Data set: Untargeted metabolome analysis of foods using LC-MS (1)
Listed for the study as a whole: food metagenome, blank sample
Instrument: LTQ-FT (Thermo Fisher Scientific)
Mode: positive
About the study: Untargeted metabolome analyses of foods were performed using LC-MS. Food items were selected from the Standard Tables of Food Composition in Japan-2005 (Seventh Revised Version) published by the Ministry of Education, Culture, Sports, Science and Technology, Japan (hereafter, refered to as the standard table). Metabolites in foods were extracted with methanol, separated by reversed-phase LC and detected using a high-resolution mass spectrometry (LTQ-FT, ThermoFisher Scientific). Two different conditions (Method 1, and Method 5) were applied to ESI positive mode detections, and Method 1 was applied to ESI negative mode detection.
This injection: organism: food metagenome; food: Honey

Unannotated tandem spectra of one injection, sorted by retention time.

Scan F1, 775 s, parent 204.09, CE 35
83.8984 48
95.9918 118
96.9226 28
109.9426 23
113.9486 441
125.9634 366
126.9717 43
137.9664 234
143.9350 300
144.9561 123
149.9168 57
155.9999 205
161.9953 44
167.9662 999
185.9794 481
186.9875 33

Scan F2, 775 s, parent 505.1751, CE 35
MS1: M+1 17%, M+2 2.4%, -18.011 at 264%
191.1177 147
201.1144 63
217.0230 34
252.9977 220
254.1465 34
297.1552 43
325.0679 470
325.9818 71
330.2873 81
337.2413 28
342.3099 55
343.1305 196
361.1436 49
414.3145 64
439.3253 57
451.1158 42
486.8318 999
487.8654 223
488.9562 34

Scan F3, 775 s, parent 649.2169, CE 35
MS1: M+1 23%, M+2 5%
223.0420 192
225.0867 67
270.2248 109
277.7523 102
288.8089 174
289.8559 82
325.0698 999
325.8545 160
469.5432 101
472.3318 461
487.2271 191
487.9007 972
595.3801 202
632.4080 517

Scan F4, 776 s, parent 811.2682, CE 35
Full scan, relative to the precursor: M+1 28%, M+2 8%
325.1946 500
331.3622 886
373.8863 441
375.2556 999
487.1884 293
582.9513 499
630.6373 714
648.2021 613
792.6075 254

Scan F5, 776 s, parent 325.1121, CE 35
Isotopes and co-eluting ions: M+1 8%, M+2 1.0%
126.9543 53
144.8707 84
146.8883 79
162.9039 109
163.8239 53
164.8828 74
201.0663 46
216.8733 61
218.9713 50
225.1469 70
231.0474 78
243.0104 47
249.1062 44
260.1698 114
260.9653 170
270.7940 83
272.9282 285
281.0569 49
288.9198 238
290.1797 115
291.0107 999
309.0362 250

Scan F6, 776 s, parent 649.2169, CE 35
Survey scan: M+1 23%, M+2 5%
247.2570 531
271.9679 356
324.9355 999
325.8791 155
327.1389 318
470.6884 205
488.6926 663
522.4379 404
559.9484 656
567.1957 289
615.2405 339
633.2089 703

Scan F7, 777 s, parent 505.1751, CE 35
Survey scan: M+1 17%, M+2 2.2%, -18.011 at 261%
149.1077 127
234.8651 86
271.1694 156
274.2461 39
324.2261 59
325.0858 292
326.0354 103
342.2167 123
343.3196 119
421.9977 115
485.2000 38
486.7729 999
487.7986 152

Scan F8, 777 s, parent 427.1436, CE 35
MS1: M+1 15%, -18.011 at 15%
126.8821 61
165.1557 27
186.9132 81
189.1270 43
216.7523 56
228.9956 426
247.1401 38
253.1558 89
264.8676 999
288.8660 219
306.0397 43
309.0041 72
324.9148 483
338.8930 32
348.8895 86
355.4164 80
367.1011 133
385.2856 30
386.3312 100
391.1197 169
408.3281 136
409.3863 300

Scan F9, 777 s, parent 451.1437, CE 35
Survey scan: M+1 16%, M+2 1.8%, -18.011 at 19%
163.0270 275
167.0774 52
185.0769 69
205.0280 40
212.9250 418
221.0796 35
225.1348 121
228.9132 43
241.1436 999
253.1432 167
259.0488 117
270.3332 123
271.1082 441
288.9571 958
307.1050 44
343.1171 41
349.0893 40
385.0616 44
391.0966 49
397.1788 83
415.2175 120
433.0531 361

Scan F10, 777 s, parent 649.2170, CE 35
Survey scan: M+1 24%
289.9477 286
325.2103 999
326.1232 702
334.2025 118
366.8439 125
367.6531 114
387.2411 22
404.2118 111
451.9431 128
470.4722 72
478.4889 113
486.7333 221
487.7640 249
602.0333 153
613.3504 65
631.4493 238
632.3959 440

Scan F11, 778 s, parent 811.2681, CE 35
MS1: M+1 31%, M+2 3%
262.2949 280
289.1092 63
324.9472 401
403.0829 50
449.3592 69
463.8130 132
465.3755 69
468.4814 420
486.9576 654
558.5335 126
648.3530 999
649.3080 487
671.5275 103
701.9670 64
706.2529 224
707.5250 83
752.8482 69
774.3537 156
775.2951 54
787.7613 45
793.2603 366

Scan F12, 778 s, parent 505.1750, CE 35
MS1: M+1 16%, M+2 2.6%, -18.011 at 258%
162.8815 24
253.1612 31
271.9445 40
289.8152 56
305.2129 48
307.1214 55
324.0593 57
325.1119 511
326.1628 28
331.0651 49
335.2549 27
342.9748 50
390.2556 66
420.7109 52
432.1945 43
437.6985 25
445.1160 43
486.8251 999
493.3161 76
495.1948 61

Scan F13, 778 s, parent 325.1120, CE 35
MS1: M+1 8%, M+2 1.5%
127.0802 37
128.0741 40
134.9146 21
144.8643 36
145.8942 37
163.0093 86
163.9202 59
217.9401 45
224.0838 21
228.9609 27
230.0714 34
241.9509 87
247.8374 55
253.9273 31
259.1945 92
259.9775 113
271.9586 209
289.2265 205
289.9196 999
308.1016 219

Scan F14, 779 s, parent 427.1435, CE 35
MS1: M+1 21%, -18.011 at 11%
216.0153 222
228.7655 98
264.7881 800
283.9365 98
290.0034 84
300.0237 117
325.1844 91
344.8738 194
349.1316 125
355.1473 201
370.4366 234
378.3747 439
385.3649 327
408.2682 999

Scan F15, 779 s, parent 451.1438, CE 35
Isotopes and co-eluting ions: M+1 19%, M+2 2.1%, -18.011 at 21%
144.9019 125
162.9390 470
172.9340 59
193.1985 58
198.9543 61
212.9472 375
223.0051 103
225.0131 110
231.0168 68
241.1382 762
243.1885 138
253.0058 171
271.0228 631
289.0173 999
299.2737 51
307.2272 104
372.9689 81
391.1776 61
396.8886 178
403.0398 64
414.8374 242
433.0948 393

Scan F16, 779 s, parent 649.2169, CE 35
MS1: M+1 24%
210.7521 78
247.1590 220
253.9017 76
290.1313 258
317.0858 47
325.2025 999
325.9982 612
344.3098 39
354.3626 101
389.2496 102
395.2890 136
418.6913 97
441.3919 64
469.6730 145
486.9514 66
487.9835 228
588.4184 248
613.4967 82
620.1306 155
632.4612 865

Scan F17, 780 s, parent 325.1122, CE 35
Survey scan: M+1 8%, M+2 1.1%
127.0372 44
127.9954 25
135.0785 31
144.9398 71
146.0424 40
162.9102 86
163.9172 52
182.2102 35
196.0005 48
216.8214 25
225.1873 24
241.9914 158
259.2638 59
259.9912 270
262.1414 27
268.2519 53
269.2614 168
271.9537 223
288.8165 59
289.9742 999
296.0624 88
308.1205 251

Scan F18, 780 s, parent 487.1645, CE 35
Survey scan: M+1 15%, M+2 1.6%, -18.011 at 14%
162.9670 81
199.0603 34
240.9578 29
252.8898 28
258.7129 37
271.1075 67
271.9784 58
288.9100 81
290.0030 143
291.1165 33
306.8258 51
308.0218 60
324.9541 999
326.0003 662
332.1340 28
370.4028 38
397.1922 33
398.1045 58
451.0939 192
452.1095 170
469.3448 102
470.2126 92

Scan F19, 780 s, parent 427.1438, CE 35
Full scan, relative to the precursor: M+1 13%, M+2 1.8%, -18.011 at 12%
144.9567 30
148.8806 72
187.0472 46
198.9091 280
228.7530 228
265.0428 999
283.2078 51
288.7018 99
290.8155 71
298.8896 60
305.2479 76
307.1539 86
313.0484 73
324.7085 565
325.3550 92
355.2875 42
360.7629 120
373.1973 35
390.9966 222
408.3168 41
409.1617 162
409.7758 41

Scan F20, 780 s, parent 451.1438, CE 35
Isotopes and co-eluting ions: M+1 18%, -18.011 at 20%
144.8421 227
162.9415 245
184.9577 66
195.0625 65
211.0151 92
213.0384 526
215.1552 68
220.9159 50
222.9012 55
225.0377 104
241.0641 999
242.9986 53
253.1136 223
258.8189 83
270.8537 838
288.9331 990
361.1299 62
373.2146 84
384.9516 77
397.1466 137
414.9674 176
433.2086 330

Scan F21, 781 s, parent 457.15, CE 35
151.1255 115
172.8913 86
217.1071 86
222.8205 367
234.9833 122
241.0765 250
259.1136 489
294.3492 142
295.2484 645
325.0357 408
329.1945 79
331.0729 131
338.2007 120
339.2299 507
398.2030 152
404.2897 143
427.3750 122
439.3493 999
444.6965 79

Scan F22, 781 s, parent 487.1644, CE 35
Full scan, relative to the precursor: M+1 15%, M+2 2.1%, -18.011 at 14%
148.1869 26
222.9249 21
224.8099 22
247.9749 26
258.9342 21
271.0615 107
288.7936 118
289.7648 207
306.8808 75
308.1194 40
324.9839 585
326.0042 999
451.2943 54
452.1858 84
468.3524 53
469.5446 54
470.3736 115

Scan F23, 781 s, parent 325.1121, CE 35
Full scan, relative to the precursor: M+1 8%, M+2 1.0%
97.9768 20
134.8592 69
144.9224 88
145.8745 48
162.8429 69
164.0537 54
187.0872 20
218.1054 45
218.9932 27
223.0216 38
224.0651 39
241.8966 49
254.1347 96
260.1440 51
269.3361 132
272.0976 299
283.9972 22
288.8955 96
290.0247 999
296.2304 30
308.1015 209

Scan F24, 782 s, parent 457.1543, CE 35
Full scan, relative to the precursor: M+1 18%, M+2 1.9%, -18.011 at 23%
162.9707 97
169.1496 137
191.0579 116
204.9465 156
223.2522 87
241.0875 219
258.9435 488
264.8499 99
278.1434 70
289.2504 86
295.1468 513
296.1543 218
306.9375 70
313.1864 106
324.8409 999
355.1860 176
390.7735 73
414.9268 70
421.1013 406
426.5019 89
438.1216 97
439.2118 395

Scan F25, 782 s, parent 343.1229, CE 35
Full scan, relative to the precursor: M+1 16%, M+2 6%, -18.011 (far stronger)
161.2079 120
170.8651 131
176.9840 230
199.0956 177
234.9928 81
247.0047 160
251.1427 104
253.0684 181
264.0400 110
268.3214 110
272.1167 172
279.0479 131
281.2682 212
281.9475 84
283.1964 157
297.3148 301
300.2315 221
301.3511 166
307.3184 192
315.1408 88
324.0930 693
325.0826 999

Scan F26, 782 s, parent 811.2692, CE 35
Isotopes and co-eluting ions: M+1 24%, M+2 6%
270.9704 170
315.3399 924
324.8947 451
361.1686 358
450.9570 169
486.6720 999
487.5896 188
630.3195 296
631.4650 302
648.8877 136
712.1929 598
739.4457 159
792.3958 738

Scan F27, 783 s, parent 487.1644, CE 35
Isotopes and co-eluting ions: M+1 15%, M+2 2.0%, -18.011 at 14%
216.8141 34
247.1267 44
259.0542 30
260.0242 37
262.2133 38
271.0724 45
272.0760 37
274.3276 29
280.2234 35
290.2301 114
307.0427 78
324.9942 432
326.0851 999
380.3857 25
397.6582 22
404.3559 23
452.1218 76
469.3827 127
470.2318 224

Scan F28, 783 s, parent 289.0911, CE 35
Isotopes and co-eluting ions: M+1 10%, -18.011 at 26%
117.0177 94
122.9241 76
126.9790 338
145.0344 190
162.9915 82
165.0319 89
173.0364 120
176.9952 67
187.2049 72
192.9639 68
199.0940 63
203.0555 71
211.0890 115
223.0556 193
224.8547 140
229.0770 166
241.0491 172
243.0258 185
247.2821 66
253.0262 484
260.8779 153
271.1581 999

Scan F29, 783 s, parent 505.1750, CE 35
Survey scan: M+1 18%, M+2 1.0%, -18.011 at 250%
198.1317 35
210.9960 35
231.9809 40
326.1862 247
337.8571 72
344.1208 417
362.3709 30
369.2024 43
374.2759 39
385.3403 41
389.3019 52
398.0439 105
416.2275 50
421.3150 115
427.3387 80
446.3704 53
459.3993 47
470.1557 277
471.3886 83
473.7713 50
488.2494 999
488.9402 42

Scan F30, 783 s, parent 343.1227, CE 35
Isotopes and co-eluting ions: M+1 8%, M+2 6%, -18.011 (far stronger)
151.1923 145
163.0947 77
171.0465 183
181.1618 75
182.9416 87
199.1464 168
226.1651 233
239.1632 84
268.9856 61
273.9146 159
279.2280 160
283.3326 143
287.2266 83
297.1945 61
298.1528 64
301.1626 174
306.6679 359
313.2077 153
314.9894 170
324.3681 255
325.2628 999
328.0139 91

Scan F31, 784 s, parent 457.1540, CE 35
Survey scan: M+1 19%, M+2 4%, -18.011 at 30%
260.1036 538
294.2601 226
295.9975 364
325.2361 338
335.1898 300
345.1814 176
367.3337 349
368.1250 238
369.1167 644
373.2854 251
383.2837 351
395.8731 151
403.3539 639
438.2809 917
439.2764 999

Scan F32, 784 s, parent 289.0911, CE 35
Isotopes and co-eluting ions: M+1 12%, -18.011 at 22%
99.0378 60
109.0090 53
117.0365 76
126.9933 214
144.9953 134
172.9847 74
181.0226 74
189.0164 58
192.9454 52
199.1276 132
201.0117 62
207.0023 56
211.0970 120
223.0098 152
225.0441 64
229.0862 126
234.9608 50
241.0246 94
243.1353 158
253.1736 393
261.1067 63
271.1517 999

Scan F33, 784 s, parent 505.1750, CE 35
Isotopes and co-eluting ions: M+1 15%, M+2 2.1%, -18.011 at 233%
264.1575 22
288.1415 25
289.2764 27
323.0901 41
325.2104 97
326.6655 45
342.8051 78
344.1643 102
357.3456 35
359.1340 27
362.2410 28
405.4780 25
408.3774 45
436.4253 22
445.3606 43
446.3629 79
458.2323 25
463.8456 28
470.1561 142
487.1057 73
488.2562 999
496.8089 33

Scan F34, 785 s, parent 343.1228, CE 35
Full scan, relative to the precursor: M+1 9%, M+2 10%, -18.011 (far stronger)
108.8684 55
110.9124 121
125.0164 64
136.9521 132
162.1146 73
170.8716 88
196.9889 137
202.1294 88
205.1831 89
209.2577 82
225.9038 75
236.9228 375
275.0612 61
277.0960 115
281.2078 63
282.1353 83
299.3145 56
306.3768 60
307.0933 87
311.9888 94
324.2430 999
325.1349 891

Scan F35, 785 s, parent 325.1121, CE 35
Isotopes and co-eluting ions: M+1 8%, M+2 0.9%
126.9726 72
144.8840 36
146.8172 40
163.1192 59
163.9025 57
164.9227 85
182.8264 37
207.0605 36
216.9873 38
243.0627 55
253.0669 77
255.0206 34
258.8266 50
260.0439 56
260.9455 223
262.9952 38
271.1534 40
272.9968 197
285.1186 50
288.8068 163
290.9007 999
309.1615 607

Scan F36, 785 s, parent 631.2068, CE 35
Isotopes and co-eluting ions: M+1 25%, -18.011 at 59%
307.1389 357
360.4341 209
453.4627 999
539.4142 438
542.4671 677
562.2821 207
565.0165 228
612.8481 473

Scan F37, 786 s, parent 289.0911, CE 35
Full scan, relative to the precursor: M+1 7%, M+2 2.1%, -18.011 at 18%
116.9860 58
126.8821 230
144.9089 117
162.9212 88
169.0249 39
172.9724 55
181.0276 78
183.1147 45
187.1888 37
199.0357 120
211.0804 115
215.1169 39
223.0377 105
224.9638 105
228.9937 113
235.0873 76
241.0648 104
243.0911 124
253.1260 478
259.1962 70
261.2469 60
271.1022 999

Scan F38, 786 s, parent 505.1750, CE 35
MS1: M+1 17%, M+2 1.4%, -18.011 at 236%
263.0728 29
296.6926 29
307.2915 22
325.9467 57
344.0573 235
352.1097 37
359.3777 43
367.9640 30
386.3864 26
392.4253 44
428.2819 28
434.4421 32
444.3074 36
446.6742 24
459.3975 20
462.4771 26
470.1695 123
470.8285 85
474.5518 40
476.4370 54
487.3118 92
488.3398 999

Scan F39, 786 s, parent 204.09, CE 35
59.9605 30
83.8920 62
95.9097 123
96.9560 28
113.9733 545
125.9377 351
126.9727 53
138.0107 242
143.9512 289
144.9480 114
150.0153 95
155.9741 204
162.0455 35
168.0227 999
186.0159 508
187.0296 23

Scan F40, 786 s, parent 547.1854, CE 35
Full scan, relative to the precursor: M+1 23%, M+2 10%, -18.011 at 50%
270.7081 609
287.3200 396
307.2815 703
349.1217 247
366.9295 506
382.1982 215
390.7339 999
415.0977 444
451.2396 546
452.1158 292
486.0248 357
491.4443 603
528.3807 274

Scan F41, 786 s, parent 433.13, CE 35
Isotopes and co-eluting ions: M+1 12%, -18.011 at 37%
126.9638 231
134.9142 117
201.0438 251
203.0861 163
235.0355 122
240.9568 110
253.1704 451
257.9377 112
265.0699 147
271.0819 383
291.1339 269
315.0346 133
316.9949 687
330.8951 172
337.0292 126
366.6993 204
386.3282 116
387.3331 209
397.2884 160
403.2061 139
405.0786 137
415.2747 999

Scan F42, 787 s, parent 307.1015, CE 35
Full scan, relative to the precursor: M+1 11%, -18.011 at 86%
128.8780 53
144.9920 116
146.9909 65
163.0063 89
171.0169 70
172.9532 40
186.7864 50
199.0937 151
211.0435 58
216.9350 58
219.1565 61
225.1065 77
229.0322 134
240.8331 53
243.0712 150
246.9425 87
253.0057 76
261.0988 186
271.0042 259
277.1816 80
278.9436 124
289.0260 999

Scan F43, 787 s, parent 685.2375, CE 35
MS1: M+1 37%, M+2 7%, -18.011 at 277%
264.9860 222
274.1811 234
325.9282 510
342.7268 635
487.1178 414
523.3359 999
648.4409 527
649.0540 204
650.0037 376
666.9055 287

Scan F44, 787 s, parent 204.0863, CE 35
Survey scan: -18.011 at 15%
59.9312 25
95.9074 124
97.0013 25
113.9558 497
126.0160 287
126.8542 44
137.9920 239
143.9631 278
144.9939 84
149.9565 51
155.9782 193
162.1513 26
167.9420 999
185.9790 516
187.0337 35

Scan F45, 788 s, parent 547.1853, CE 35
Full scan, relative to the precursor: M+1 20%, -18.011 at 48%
271.0399 771
297.2037 214
304.9795 475
366.9810 331
385.3578 935
484.0665 567
493.1578 999
511.2686 682
529.2375 886

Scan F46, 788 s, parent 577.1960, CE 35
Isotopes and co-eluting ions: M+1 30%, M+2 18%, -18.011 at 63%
295.1546 135
325.3106 135
397.2786 399
415.0377 225
433.2927 179
461.7143 230
487.5254 999
523.1461 349
533.5078 149
559.0526 457

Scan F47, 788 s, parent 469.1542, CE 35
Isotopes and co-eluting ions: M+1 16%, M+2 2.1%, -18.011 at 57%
271.0370 50
274.0272 111
289.0057 111
306.3660 27
307.0825 161
324.8990 241
355.0198 21
378.9081 28
397.3100 25
403.2408 21
415.2021 27
418.3040 36
427.3021 56
433.1323 81
442.2888 35
451.2404 999
460.1578 410

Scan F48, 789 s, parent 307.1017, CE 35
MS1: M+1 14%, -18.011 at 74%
116.9755 73
126.9846 84
144.9799 90
162.9483 120
164.8472 38
180.9349 39
198.9956 151
201.1370 36
205.1683 49
217.0855 43
219.0320 90
225.1361 98
229.0642 179
230.9257 35
241.0474 199
243.0132 170
253.0692 55
259.0357 33
260.9842 122
271.0079 434
279.0355 131
288.9598 999

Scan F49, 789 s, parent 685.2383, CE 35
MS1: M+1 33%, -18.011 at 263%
269.0062 336
349.0475 461
360.7132 205
361.4145 522
385.0998 162
502.4139 697
523.0555 852
525.0295 379
542.5928 999
601.2719 176
631.4285 220
641.9029 389
648.3370 147
648.9903 724
666.0482 263
667.3268 602

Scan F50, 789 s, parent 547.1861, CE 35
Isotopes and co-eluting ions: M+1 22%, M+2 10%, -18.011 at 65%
198.8613 125
223.9312 868
297.3051 396
367.1536 999
440.1089 271
452.3528 209
463.0187 222
470.3935 547
483.5354 186
486.9622 210
511.5307 331
529.3671 539

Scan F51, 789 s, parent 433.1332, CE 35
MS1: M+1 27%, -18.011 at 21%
235.0439 282
241.2176 151
242.7852 407
253.1349 269
270.9529 999
275.0763 153
281.2823 136
287.0680 235
289.0570 515
297.1803 297
307.2272 123
317.1389 277
319.0912 143
324.9976 386
343.0549 197
366.3690 127
373.4091 174
385.2065 146
386.2865 118
396.3785 144
403.1338 142
415.2476 990

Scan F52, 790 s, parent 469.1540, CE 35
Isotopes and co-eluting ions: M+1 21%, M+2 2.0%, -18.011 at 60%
145.0891 50
240.9778 25
270.8198 35
274.0612 199
275.1249 54
288.9719 140
307.0706 171
324.9478 239
371.3062 22
373.1986 26
378.9573 52
396.9376 23
403.1836 24
415.0959 83
421.1907 54
427.0750 57
428.4525 20
433.1248 114
441.4749 20
442.1780 158
451.1488 999
460.2679 535

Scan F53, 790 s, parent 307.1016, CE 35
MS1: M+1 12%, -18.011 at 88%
126.9323 90
144.9651 137
153.1105 107
163.0340 111
179.0800 58
183.0344 89
194.9773 59
204.9417 123
213.0288 135
216.8897 199
225.1082 140
228.9812 248
235.1891 64
241.1651 150
242.9910 186
253.0639 119
258.9034 56
260.9788 327
271.0591 249
278.9614 96
289.1768 999
298.7681 61

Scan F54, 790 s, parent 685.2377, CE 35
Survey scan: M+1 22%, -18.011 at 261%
243.0338 339
336.2455 920
363.1495 224
395.4091 221
414.8727 363
434.2878 778
439.2377 347
490.5563 806
504.2947 264
505.3221 262
509.2858 276
523.3943 873
551.8343 237
559.0667 326
595.2441 189
604.8411 999
631.0255 559
658.0261 536
666.1068 816
666.8521 199
667.4975 612
668.4119 402

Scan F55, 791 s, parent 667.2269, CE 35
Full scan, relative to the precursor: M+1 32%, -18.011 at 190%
271.0052 27
326.8129 29
337.1883 27
346.1146 28
382.0226 37
419.2297 39
469.0661 48
470.2482 39
488.1416 41
506.4294 61
509.7357 29
566.5079 29
577.6085 37
631.7764 68
632.4814 43
650.3380 999
651.3184 85

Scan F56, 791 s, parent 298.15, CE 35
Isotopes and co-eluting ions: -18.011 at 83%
135.9789 278
178.0173 46
201.9653 58
205.9854 25
208.1714 84
239.1508 21
252.0988 25
261.9495 126
270.3084 24
280.1500 999

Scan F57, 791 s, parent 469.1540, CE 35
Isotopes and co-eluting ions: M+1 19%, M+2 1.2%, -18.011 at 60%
144.8186 39
253.0278 37
270.9832 48
274.0769 105
289.0543 109
307.0389 183
325.0043 286
397.3244 28
403.0417 40
415.1218 53
427.2423 46
433.1870 53
442.1574 153
451.1979 999
460.2592 442

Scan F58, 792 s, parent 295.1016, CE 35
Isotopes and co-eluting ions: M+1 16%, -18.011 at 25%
132.9055 184
138.8765 108
150.0975 82
152.0187 318
177.1132 193
193.0570 104
204.9374 93
207.2216 256
214.1944 148
216.9364 338
222.8796 135
235.2146 71
237.0789 129
246.9780 78
249.2909 338
251.1093 270
258.8188 999
265.0957 428
267.1887 506
275.9371 333
277.1568 917
278.2832 95

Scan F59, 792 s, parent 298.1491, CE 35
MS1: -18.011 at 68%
135.9896 691
178.0613 127
202.0674 44
208.0348 64
231.9285 38
244.2906 29
262.2060 192
280.1275 999
281.1446 68
289.0121 37

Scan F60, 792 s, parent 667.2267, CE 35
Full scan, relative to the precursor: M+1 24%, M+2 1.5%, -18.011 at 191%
326.0762 60
326.8614 76
368.2031 62
382.3818 30
397.2207 33
447.4468 69
470.1187 44
487.4288 44
488.2305 125
506.3856 133
506.9995 30
524.2952 29
541.1629 89
584.2443 72
585.3806 34
604.3080 28
632.2485 541
648.9965 109
649.6084 318
650.3747 999
651.2761 82
659.3667 44

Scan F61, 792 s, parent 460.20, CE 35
136.0046 49
226.0878 124
267.2314 33
279.1047 69
280.0866 178
287.7494 61
288.8333 351
289.7049 62
298.1275 645
307.1024 29
323.1653 29
325.1331 199
331.1992 79
359.3907 27
397.2462 21
400.2470 72
413.3245 38
416.1875 27
423.2034 49
424.2847 104
442.2135 999
443.2090 152

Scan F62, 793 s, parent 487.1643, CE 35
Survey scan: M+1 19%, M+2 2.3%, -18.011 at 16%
162.8555 48
259.2397 24
271.0340 61
288.9655 200
306.0852 55
306.9705 69
324.9386 999
396.4057 34
397.2245 33
451.0424 105
469.4344 22

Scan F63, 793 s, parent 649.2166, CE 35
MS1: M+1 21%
225.2564 40
259.1928 70
271.0462 109
289.0173 147
306.1779 223
307.3296 154
325.0164 999
426.1983 66
429.7454 63
468.9593 252
486.4362 408
487.2780 305
528.2158 91
529.4083 175
542.5685 40
558.2073 367
559.4056 221
588.2406 229
612.5945 120
630.2917 274
631.1362 105
632.6017 82
